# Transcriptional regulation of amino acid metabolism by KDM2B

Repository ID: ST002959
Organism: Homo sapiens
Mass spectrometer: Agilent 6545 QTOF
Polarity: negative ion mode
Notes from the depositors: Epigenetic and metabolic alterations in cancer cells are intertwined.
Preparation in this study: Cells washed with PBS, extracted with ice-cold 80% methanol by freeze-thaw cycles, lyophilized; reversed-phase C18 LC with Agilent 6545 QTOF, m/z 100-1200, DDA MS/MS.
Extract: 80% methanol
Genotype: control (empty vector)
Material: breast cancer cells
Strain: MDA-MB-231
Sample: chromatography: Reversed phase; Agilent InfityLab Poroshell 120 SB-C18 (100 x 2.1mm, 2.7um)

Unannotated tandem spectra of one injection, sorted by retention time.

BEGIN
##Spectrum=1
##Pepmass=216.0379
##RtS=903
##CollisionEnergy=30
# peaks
85.0125:0.013
86.0084:0.098
87.0049:0.059
94.1086:0.011
113.0030:0.017
130.0152:0.015
131.0123:0.014
133.0090:0.017
143.0348:0.035
152.9959:0.015
170.0332:0.017
171.0304:0.121
176.9948:0.013
197.0031:0.022
199.0246:0.054
202.8612:0.011
216.0385:1.000
END

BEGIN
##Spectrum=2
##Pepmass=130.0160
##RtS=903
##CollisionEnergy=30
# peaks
51.2933:0.898
56.2249:0.857
65.2784:0.980
65.4619:0.988
67.2735:1.000
END

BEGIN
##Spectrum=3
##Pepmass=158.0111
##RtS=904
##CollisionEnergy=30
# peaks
86.9921:0.021
89.0225:0.023
92.9947:0.026
102.9868:0.077
105.0158:0.031
113.0007:0.027
114.9875:0.099
129.0199:0.091
130.0153:1.000
131.0124:0.992
148.0262:0.032
149.0237:0.023
158.0110:0.236
END

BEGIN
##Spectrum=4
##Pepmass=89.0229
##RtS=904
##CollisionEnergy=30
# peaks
71.5614:0.094
73.9599:0.074
89.0232:1.000
END

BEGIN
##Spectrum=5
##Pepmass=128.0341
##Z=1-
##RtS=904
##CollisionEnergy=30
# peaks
72.3254:0.306
86.1820:0.264
93.2683:0.257
103.1416:0.260
103.7193:0.303
104.0357:0.287
105.2510:0.252
107.5462:0.290
107.8228:0.293
128.0344:1.000
END

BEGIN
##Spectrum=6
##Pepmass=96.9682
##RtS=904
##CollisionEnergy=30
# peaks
69.9255:0.080
78.9574:1.000
79.9556:0.041
END

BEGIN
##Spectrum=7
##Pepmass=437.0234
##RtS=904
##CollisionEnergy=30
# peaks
416.9871:1.000
END

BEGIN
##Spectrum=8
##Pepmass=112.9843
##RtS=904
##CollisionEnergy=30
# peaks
57.3735:0.021
68.9943:1.000
70.7462:0.052
112.9837:0.038
END

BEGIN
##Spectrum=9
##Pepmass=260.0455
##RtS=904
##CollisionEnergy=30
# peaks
128.0235:0.047
129.0198:0.565
130.0166:1.000
131.0122:0.302
216.0383:0.095
217.0327:0.279
218.0307:0.103
242.0343:0.056
243.0306:0.116
260.0461:0.084
END

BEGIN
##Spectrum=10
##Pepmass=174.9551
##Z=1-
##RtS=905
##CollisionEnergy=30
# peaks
111.0052:0.031
118.9648:0.098
130.8730:0.021
146.9593:1.000
154.9920:0.060
160.9761:0.088
174.9552:0.113
END

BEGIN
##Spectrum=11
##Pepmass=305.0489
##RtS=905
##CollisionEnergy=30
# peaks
129.0198:0.041
130.0165:0.144
131.0121:0.112
145.0284:0.054
154.9915:0.033
159.0445:0.034
173.0267:0.342
174.0240:1.000
175.0191:0.443
181.0083:0.032
201.0158:0.040
220.9829:0.054
243.0288:0.074
244.0295:0.094
244.9829:0.055
261.0438:0.078
262.0376:0.128
264.9877:0.071
284.9978:0.031
286.0414:0.103
287.0392:0.521
288.0334:0.448
END

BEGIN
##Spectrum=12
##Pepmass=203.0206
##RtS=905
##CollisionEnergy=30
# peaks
129.0197:0.075
130.0166:0.180
157.0152:0.333
158.0108:1.000
END

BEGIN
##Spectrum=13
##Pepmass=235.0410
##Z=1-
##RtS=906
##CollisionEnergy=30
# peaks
89.0033:0.119
102.0036:0.166
102.9997:1.000
104.0195:0.111
105.0158:0.107
131.0123:0.112
150.9999:0.091
158.0108:0.093
159.0083:0.139
166.9917:0.068
171.0069:0.075
173.0269:0.101
174.0221:0.143
188.0396:0.279
189.0361:0.694
191.0140:0.066
194.9862:0.181
214.9944:0.327
216.0355:0.095
217.0330:0.625
218.0312:0.883
235.0431:0.232
END

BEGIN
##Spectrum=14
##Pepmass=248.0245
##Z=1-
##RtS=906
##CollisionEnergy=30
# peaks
102.0036:0.036
102.9997:0.103
112.9848:0.046
117.0161:0.044
130.0166:0.112
131.0123:0.146
157.0077:0.042
173.0262:0.177
174.0241:0.798
175.0194:0.468
176.9970:0.039
184.0016:0.065
201.0216:0.170
202.0198:1.000
203.0146:0.576
217.0362:0.142
218.0309:0.513
219.0268:0.341
220.0297:0.169
221.0266:0.076
228.9902:0.125
231.0482:0.053
END

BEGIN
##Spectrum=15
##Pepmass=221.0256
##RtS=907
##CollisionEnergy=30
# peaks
89.0035:0.153
92.9947:0.034
99.9243:0.026
103.9190:0.029
113.0007:0.033
115.9181:0.026
118.8983:0.021
130.0166:0.056
131.0125:0.138
144.0313:0.029
145.0284:0.081
154.9915:0.084
174.0241:0.324
175.0190:1.000
176.0177:0.091
176.9479:0.020
185.8742:0.045
191.0140:0.067
200.9969:0.033
203.0148:0.031
END

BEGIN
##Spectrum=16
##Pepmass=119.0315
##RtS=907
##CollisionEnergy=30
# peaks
50.4465:0.745
52.1089:0.729
72.9561:0.919
77.4850:0.990
83.5760:0.848
97.8106:1.000
END

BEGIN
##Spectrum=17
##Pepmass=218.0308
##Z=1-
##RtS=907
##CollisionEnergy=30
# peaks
86.0083:0.032
87.0052:0.064
144.0312:0.027
145.0285:0.027
171.0302:0.007
172.0274:0.080
173.0244:0.077
200.0188:0.024
201.0158:0.015
218.0310:1.000
END

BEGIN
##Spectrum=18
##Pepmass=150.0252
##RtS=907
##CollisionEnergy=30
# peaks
92.9275:0.068
103.0235:0.057
104.0195:0.628
105.0158:1.000
111.0596:0.036
129.0198:0.049
130.0164:0.424
131.0120:0.499
END

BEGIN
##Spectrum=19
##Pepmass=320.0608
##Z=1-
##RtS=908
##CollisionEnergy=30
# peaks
130.0152:0.262
131.0123:0.381
145.0284:0.226
173.0269:0.161
174.0242:0.920
175.0192:0.979
188.0391:0.567
189.0368:0.629
194.9862:0.132
214.9942:0.182
216.9873:0.118
238.9922:0.120
244.0256:0.131
245.0230:0.144
276.0549:0.287
277.0495:0.139
278.9841:0.215
287.0395:0.153
288.0338:0.422
301.0520:0.256
302.0503:1.000
303.0486:0.278
END

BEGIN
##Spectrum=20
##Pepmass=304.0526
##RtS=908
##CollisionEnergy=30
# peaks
129.0198:0.082
130.0152:0.137
131.0123:0.128
144.0313:0.136
145.0284:0.115
172.0296:0.182
173.0269:0.917
174.0241:1.000
175.0186:0.226
216.9873:0.076
220.9829:0.073
242.0348:0.065
243.0307:0.133
244.9829:0.115
258.0414:0.103
260.0464:0.104
261.0436:0.178
264.9882:0.116
282.9823:0.094
284.9932:0.081
286.0414:0.506
287.0390:0.778
END

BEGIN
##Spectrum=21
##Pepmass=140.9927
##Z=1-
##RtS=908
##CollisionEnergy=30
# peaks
79.0413:0.940
108.7742:0.986
114.0459:0.899
121.1241:1.000
END

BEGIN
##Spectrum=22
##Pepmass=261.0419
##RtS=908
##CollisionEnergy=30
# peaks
129.0197:0.244
130.0165:1.000
131.0122:0.596
216.0385:0.027
217.0357:0.164
218.0308:0.250
219.0258:0.035
243.0305:0.102
244.0288:0.089
261.0432:0.095
END

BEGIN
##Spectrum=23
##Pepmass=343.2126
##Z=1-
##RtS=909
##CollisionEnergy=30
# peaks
53.9502:0.035
69.9510:0.135
81.0331:0.047
83.0486:1.000
84.0519:0.042
101.0594:0.055
127.0385:0.120
145.0498:0.514
181.1563:0.030
199.0969:0.050
215.1644:0.730
281.2162:0.048
283.1947:0.057
302.9836:0.059
322.9915:0.055
325.0550:0.031
325.1996:0.082
326.0523:0.048
336.9272:0.033
343.2137:0.791
END

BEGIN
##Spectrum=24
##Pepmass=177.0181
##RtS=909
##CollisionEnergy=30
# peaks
51.0050:0.103
72.9597:0.119
92.9947:1.000
113.0007:0.735
125.8785:0.077
130.0152:0.155
131.0136:0.472
132.0121:0.724
143.8888:0.081
145.0284:0.112
156.9909:0.155
177.0170:0.429
END

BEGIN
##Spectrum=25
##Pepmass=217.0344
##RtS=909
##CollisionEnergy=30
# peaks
59.0124:0.009
76.0779:0.005
78.9653:0.006
86.0085:0.073
87.0051:0.064
99.9243:0.005
130.0152:0.009
143.0348:0.015
144.0315:0.041
152.9959:0.008
171.0304:0.035
172.0273:0.126
197.0005:0.007
199.0223:0.021
200.0186:0.038
217.0328:1.000
END

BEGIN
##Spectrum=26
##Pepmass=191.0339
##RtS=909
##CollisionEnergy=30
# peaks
58.9932:0.048
87.9237:0.064
102.9472:1.000
103.9189:0.051
130.0164:0.031
146.9372:0.359
END

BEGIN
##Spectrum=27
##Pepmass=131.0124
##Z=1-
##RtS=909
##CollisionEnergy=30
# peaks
62.4990:0.832
71.4880:0.844
71.8257:0.935
77.8726:0.798
128.1458:0.975
131.0123:1.000
END

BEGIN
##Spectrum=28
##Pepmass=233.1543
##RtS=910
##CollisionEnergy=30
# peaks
53.0626:0.006
87.0052:0.063
89.0033:0.009
101.0208:0.037
102.0037:0.058
102.9997:0.053
131.0122:0.009
144.0313:0.008
145.0284:0.007
157.0151:0.006
158.0108:0.012
187.0430:0.021
188.0393:0.070
193.0076:0.006
201.0158:0.013
212.9959:0.014
215.0330:0.011
216.0385:0.011
233.1546:1.000
END

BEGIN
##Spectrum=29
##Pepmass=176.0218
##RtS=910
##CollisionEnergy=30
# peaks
50.9798:0.036
53.0575:0.034
86.0092:0.043
92.9943:0.204
104.0266:0.037
113.0006:0.219
115.0190:0.040
118.9647:0.144
130.0166:0.084
131.0137:0.118
144.0313:0.042
146.9608:1.000
147.9630:0.064
154.9915:0.044
160.1767:0.034
160.9758:0.104
176.0206:0.142
END

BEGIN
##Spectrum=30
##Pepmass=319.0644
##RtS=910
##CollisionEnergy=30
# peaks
130.0166:0.332
131.0123:0.196
144.0313:0.128
173.0269:0.370
174.0242:1.000
175.0197:0.501
187.0430:0.301
188.0393:0.473
189.0363:0.274
214.9942:0.251
238.9922:0.138
244.0292:0.174
258.0414:0.123
275.0572:0.206
276.0549:0.125
278.9885:0.357
287.0405:0.420
288.0338:0.251
298.9916:0.242
300.0586:0.126
301.0515:0.837
302.0507:0.668
END
